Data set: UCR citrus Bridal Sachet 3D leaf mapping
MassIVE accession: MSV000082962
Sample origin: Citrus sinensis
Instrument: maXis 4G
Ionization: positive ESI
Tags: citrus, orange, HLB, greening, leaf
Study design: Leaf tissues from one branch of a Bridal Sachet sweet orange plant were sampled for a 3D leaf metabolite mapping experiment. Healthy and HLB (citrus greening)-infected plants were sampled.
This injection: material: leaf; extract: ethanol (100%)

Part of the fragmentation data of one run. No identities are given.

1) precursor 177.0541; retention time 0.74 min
89.040:11 106.993:11 112.011:7 117.031:7 145.023:10 158.948:8 158.996:8 177.058:100

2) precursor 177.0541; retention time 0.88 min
105.034:33 127.015:16 128.004:14 130.051:13 131.039:14 131.105:14 145.032:48 156.034:12 161.028:19 177.052:100

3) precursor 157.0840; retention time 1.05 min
97.006:5 106.031:4 113.035:6 116.988:4 128.945:7 135.912:7 146.055:5 157.082:100

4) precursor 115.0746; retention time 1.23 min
97.062:11 115.074:100

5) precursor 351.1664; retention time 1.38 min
98.060:10 105.029:9 117.032:10 146.030:7 158.090:9 175.117:20 177.054:100 178.056:26 201.099:7 351.169:82

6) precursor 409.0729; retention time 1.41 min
129.068:9 145.049:11 166.980:9 177.052:40 199.040:12 200.048:10 233.027:27 392.010:9 407.170:18 409.077:100

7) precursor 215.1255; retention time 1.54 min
105.033:9 113.965:4 124.040:4 145.030:6 174.075:4 177.054:21 193.000:4 205.039:4 212.054:4 215.125:100

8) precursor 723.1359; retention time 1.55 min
177.053:30 199.038:30 215.019:12 233.028:61 259.112:15 301.053:11 337.054:34 406.179:14 409.074:100 410.072:13

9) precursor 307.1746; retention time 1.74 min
87.044:9 127.035:15 128.960:8 145.025:30 149.134:9 177.052:48 191.047:9 291.170:9 295.056:8 307.171:100

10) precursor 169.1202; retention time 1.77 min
84.959:6 111.117:7 118.043:10 121.033:5 123.082:5 125.093:9 134.065:8 137.029:7 146.957:8 169.121:100

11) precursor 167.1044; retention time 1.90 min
84.958:8 119.017:11 124.087:7 131.070:4 143.997:5 149.100:8 162.000:5 167.101:100

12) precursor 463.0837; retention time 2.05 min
163.057:52 179.110:51 215.038:52 246.151:45 259.092:46 360.141:45 419.127:43 460.192:100 460.246:57 461.203:62

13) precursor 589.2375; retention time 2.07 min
158.062:15 175.038:19 207.065:58 221.115:15 272.001:15 289.102:16 529.099:13 587.137:85 587.190:13 589.237:100

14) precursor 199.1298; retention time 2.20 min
83.044:6 91.029:6 95.080:6 107.086:12 147.067:7 159.030:5 164.119:8 165.126:6 181.116:6 199.130:100

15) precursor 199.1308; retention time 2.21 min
107.084:8 123.078:8 156.956:7 158.970:5 163.110:22 171.022:14 183.069:10 199.129:100

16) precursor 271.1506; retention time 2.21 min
84.959:6 164.987:5 173.045:5 179.083:7 181.990:6 209.058:5 230.039:5 230.108:5 247.086:26 271.151:100

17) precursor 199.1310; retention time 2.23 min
121.098:8 151.110:7 158.012:8 169.943:6 176.978:7 199.129:100

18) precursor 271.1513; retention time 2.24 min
119.013:6 143.032:6 169.061:7 201.084:5 202.024:6 207.074:6 213.093:7 247.086:6 248.088:6 271.151:100

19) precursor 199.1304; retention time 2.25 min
176.970:9 183.132:7 196.034:12 199.131:100

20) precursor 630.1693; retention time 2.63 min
153.019:16 177.055:9 303.087:100 304.086:8 305.092:6 377.051:10 449.145:15 465.143:8 476.118:10 630.166:16

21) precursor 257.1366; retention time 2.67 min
97.073:10 137.131:10 149.138:11 201.005:7 218.072:8 257.136:100

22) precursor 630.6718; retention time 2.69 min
85.029:10 153.017:16 177.056:19 303.087:100 304.089:12 377.054:11 431.133:11 449.145:17 476.117:23 630.674:19

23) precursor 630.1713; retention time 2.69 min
85.027:10 153.018:10 303.086:100 304.090:21 431.133:10 449.144:25 465.141:30 476.112:21 611.197:13 630.175:34

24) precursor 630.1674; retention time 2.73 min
129.052:14 153.018:17 177.055:16 303.086:100 304.089:15 449.144:30 465.138:25 476.116:21 611.194:17 630.172:36

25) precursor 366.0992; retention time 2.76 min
153.018:100 177.056:41 192.008:23 198.035:26 237.028:29 261.051:55 303.084:84 325.074:59 334.081:65 343.091:63

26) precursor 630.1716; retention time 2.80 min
147.065:16 153.016:13 177.058:15 301.071:14 303.086:100 449.145:33 465.138:29 476.113:37 611.194:16 630.169:35

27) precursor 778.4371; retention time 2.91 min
137.065:5 159.094:6 171.113:5 212.137:9 254.160:5 306.195:6 662.390:5 750.434:7 774.319:5 778.436:100

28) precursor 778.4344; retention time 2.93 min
159.097:4 239.151:4 326.124:5 334.180:5 334.216:4 383.178:4 395.222:6 648.349:4 761.397:4 778.436:100

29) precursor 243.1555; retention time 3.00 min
129.130:11 139.037:9 194.110:4 243.156:100

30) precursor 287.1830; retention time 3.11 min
133.098:11 160.988:6 165.994:9 212.060:8 239.034:9 248.984:4 255.028:11 287.183:100
